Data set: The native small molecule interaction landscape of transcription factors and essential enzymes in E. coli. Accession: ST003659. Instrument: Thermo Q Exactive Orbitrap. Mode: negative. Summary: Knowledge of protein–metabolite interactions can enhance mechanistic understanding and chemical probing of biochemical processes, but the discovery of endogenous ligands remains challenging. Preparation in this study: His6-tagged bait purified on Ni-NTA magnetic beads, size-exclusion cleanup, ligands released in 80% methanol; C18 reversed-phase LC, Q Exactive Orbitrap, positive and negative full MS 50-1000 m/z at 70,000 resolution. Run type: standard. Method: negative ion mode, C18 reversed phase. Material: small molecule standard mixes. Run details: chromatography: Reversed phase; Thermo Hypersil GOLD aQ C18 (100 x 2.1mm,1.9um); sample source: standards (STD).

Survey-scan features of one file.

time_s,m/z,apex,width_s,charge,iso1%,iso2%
96,230.904,4.6e3,14,-,-,-
96,252.915,4.2e3,23,-,-,-
98,248.877,1.4e4,37,-,-,-
98,216.906,7.2e3,29,-,-,-
98,156.894,6.1e3,29,-,-,-
98,287.088,5.8e3,12,-,-,-
98,175.016,5.4e3,16,-,-,-
98,360.869,4.5e3,7,-,-,-
98,390.860,4.2e3,7,-,-,-
99,218.974,1.2e4,22,-,-,-
99,308.844,9.8e3,32,-,-,-
99,240.891,8.4e3,30,-,-,-
99,284.925,6.4e3,27,-,-,-
99,168.005,5.4e3,14,-,-,-
99,190.851,4.8e3,18,-,-,-
100,233.093,3.8e4,6,-,-,-
100,154.897,8.2e3,34,-,-,-
100,233.861,7.8e3,23,-,-,-
100,181.837,7.6e3,26,-,-,-
100,186.914,6.8e3,23,-,-,-
100,234.942,6.5e3,30,-,-,-
100,168.962,5.9e3,23,-,-,-
101,327.127,7.1e3,26,-,-,-
101,225.937,6.2e3,4,-,-,-
102,167.034,6.6e3,35,-,-,-
103,257.819,7.9e4,53,-,-,-
103,255.822,6.7e4,58,-,-,-
103,162.841,3.7e4,26,-,-,-
103,164.838,3.2e4,25,-,-,-
103,259.816,2.8e4,52,-,-,-
103,215.876,1.2e4,25,-,-,-
103,155.864,1.1e4,18,-,-,-
103,217.850,7.3e3,33,-,-,-
103,220.845,7.0e3,36,-,-,-
104,154.946,4.5e4,67,-,-,-
104,187.860,2.4e4,16,-,-,-
104,239.034,2.0e4,11,-,-,-
104,201.076,1.4e4,60,-,-,-
104,513.967,1.2e4,12,-,-,-
104,166.835,9.5e3,26,-,-,-
104,208.934,8.5e3,31,-,-,-
104,264.852,8.4e3,54,-,-,-
105,231.077,5.4e4,5,-,-,-
105,212.078,3.8e4,12,-,-,-
105,159.844,3.1e4,24,-,-,-
105,405.145,2.3e4,7,-,-,-
105,438.101,1.3e4,9,-,-,-
105,561.971,1.2e4,12,-,-,-
105,338.057,1.1e4,13,-,-,-
105,178.902,1.1e4,16,-,-,-
105,171.065,9.6e3,49,-,-,-
106,367.093,1.0e5,6,1,20,-
106,332.939,8.9e4,11,-,-,-
106,319.034,7.7e4,11,-,-,-
106,573.233,7.2e4,7,1,25,-
106,334.936,7.0e4,12,-,-,-
106,416.036,5.7e4,12,1,24,22
106,306.048,5.2e4,12,-,-,-
106,177.902,5.0e4,40,-,-,-
106,370.030,3.7e4,13,-,-,-
106,323.103,3.3e4,7,-,-,-
106,283.995,3.3e4,13,-,-,-
106,403.980,3.0e4,13,1,37,-
106,399.108,2.8e4,12,-,-,-
106,230.043,2.7e4,12,-,-,-
106,213.879,2.7e4,17,-,-,-
106,296.973,2.5e4,7,-,-,-
106,336.933,2.4e4,11,-,-,-
106,549.084,2.3e4,9,-,-,-
106,435.098,2.3e4,8,-,-,-
106,232.053,2.2e4,11,-,-,-
106,314.092,2.1e4,9,-,-,-
106,276.018,2.0e4,10,-,-,-
106,384.164,1.9e4,9,-,-,-
106,249.055,1.8e4,12,-,-,-
106,463.160,1.7e4,7,-,-,-
106,344.031,1.5e4,13,-,-,-
106,262.854,1.5e4,57,-,-,-
106,406.085,1.4e4,10,-,-,-
106,316.071,1.4e4,12,-,-,-
106,271.026,1.4e4,12,-,-,-
106,231.087,1.3e4,24,-,-,-
106,406.042,1.3e4,8,-,-,-
106,486.060,1.2e4,11,-,-,-
106,292.994,1.2e4,6,-,-,-
106,483.991,1.1e4,8,-,-,-
106,307.976,1.1e4,6,-,-,-
106,279.856,9.9e3,34,-,-,-
106,273.098,9.4e3,62,-,-,-
106,404.018,9.3e3,13,-,-,-
106,276.876,9.2e3,14,-,-,-
106,227.035,9.0e3,4,-,-,-
106,408.038,8.8e3,6,-,-,-
106,363.957,8.6e3,8,-,-,-
106,227.165,7.4e3,31,-,-,-
107,173.094,1.1e5,10,-,-,-
107,446.134,1.1e5,10,1,13,-
107,386.007,9.8e4,14,1,17,-
107,228.055,9.2e4,12,-,-,-
107,255.020,7.9e4,7,-,-,-
107,540.277,6.5e4,6,1,38,-
107,230.056,6.3e4,10,-,-,-
107,345.203,6.3e4,6,1,18,-
107,300.968,6.1e4,7,-,-,-
107,228.032,6.1e4,11,-,-,-
107,322.005,6.1e4,12,-,-,-
107,274.023,5.2e4,11,-,-,-
107,356.102,4.8e4,11,-,-,-
107,370.043,4.5e4,12,-,-,-
107,275.020,4.2e4,10,-,-,-
107,220.853,4.1e4,28,-,-,-
107,401.122,3.9e4,7,-,-,-
107,264.992,3.8e4,9,-,-,-
107,401.980,3.6e4,11,-,-,-
107,368.010,3.5e4,12,-,-,-
107,290.996,3.4e4,8,-,-,-
107,356.059,3.2e4,10,-,-,-
107,307.961,3.2e4,7,-,-,-
107,245.103,3.1e4,16,-,-,-
107,166.998,3.1e4,83,-,-,-
107,315.833,3.0e4,13,-,-,-
107,306.077,2.9e4,12,-,-,-
107,260.072,2.9e4,12,-,-,-
107,305.964,2.6e4,7,-,-,-
107,399.122,2.5e4,6,-,-,-
107,497.144,2.5e4,9,-,-,-
107,572.227,2.4e4,5,-,-,-
107,263.994,2.4e4,10,-,-,-
107,367.172,2.3e4,7,-,-,-
107,260.043,2.1e4,11,-,-,-
107,495.110,2.1e4,7,-,-,-
107,362.077,2.1e4,12,-,-,-
107,342.087,2.1e4,12,-,-,-
107,358.013,1.9e4,13,-,-,-
107,403.118,1.9e4,6,-,-,-
107,533.113,1.9e4,8,-,-,-
107,402.120,1.9e4,6,-,-,-
107,354.034,1.9e4,11,-,-,-
107,384.010,1.9e4,13,-,-,-
107,497.968,1.9e4,12,-,-,-
107,640.207,1.9e4,5,-,-,-
107,159.892,1.8e4,9,-,-,-
107,346.063,1.8e4,8,-,-,-
107,160.069,1.8e4,145,-,-,-
107,373.985,1.8e4,13,-,-,-
107,368.032,1.7e4,10,-,-,-
107,423.981,1.7e4,13,-,-,-
107,309.959,1.7e4,6,-,-,-
107,565.947,1.6e4,12,-,-,-
107,269.988,1.6e4,5,-,-,-
107,434.037,1.6e4,7,-,-,-
107,447.985,1.5e4,11,-,-,-
107,517.135,1.5e4,6,-,-,-
107,351.006,1.4e4,10,-,-,-
107,451.137,1.4e4,6,-,-,-
107,332.066,1.4e4,7,-,-,-
107,342.009,1.4e4,15,-,-,-
107,170.870,1.3e4,13,-,-,-
107,405.181,1.2e4,7,-,-,-
107,277.051,1.1e4,7,-,-,-
107,266.989,1.1e4,5,-,-,-
107,194.079,1.1e4,11,-,-,-
107,500.001,1.1e4,13,-,-,-
107,392.951,1.1e4,4,-,-,-
107,530.086,1.1e4,7,-,-,-
107,295.975,1.0e4,6,-,-,-
107,503.078,9.8e3,7,-,-,-
107,193.013,9.2e3,16,-,-,-
107,178.050,7.5e3,35,-,-,-
108,261.993,8.3e4,10,-,-,-
108,278.082,4.9e4,10,-,-,-
108,336.060,4.8e4,12,1,19,-
108,352.038,4.6e4,13,-,-,-
108,403.148,4.3e4,9,1,38,-
108,318.028,4.3e4,10,-,-,-
108,513.106,3.8e4,9,1,33,-
108,686.213,3.5e4,6,-,-,-
108,445.127,3.5e4,7,-,-,-
108,466.018,3.3e4,13,-,-,-
108,276.049,3.0e4,12,-,-,-
108,302.965,2.8e4,9,-,-,-
108,543.135,2.8e4,7,-,-,-
108,390.037,2.7e4,13,-,-,-
108,481.995,2.5e4,14,-,-,-
108,375.979,2.1e4,14,-,-,-
108,263.991,2.0e4,10,-,-,-
108,433.147,1.9e4,6,-,-,-
108,254.939,1.9e4,13,-,-,-
108,501.085,1.8e4,7,-,-,-
108,479.137,1.6e4,6,-,-,-
108,278.046,1.5e4,13,-,-,-
108,436.006,1.5e4,11,-,-,-
108,265.990,1.5e4,11,-,-,-
108,232.076,1.5e4,10,-,-,-
108,535.971,1.4e4,15,-,-,-
108,366.052,1.3e4,8,-,-,-
108,232.041,1.2e4,13,-,-,-
108,349.999,1.2e4,8,-,-,-
108,289.002,1.1e4,8,-,-,-
108,453.995,1.1e4,11,-,-,-
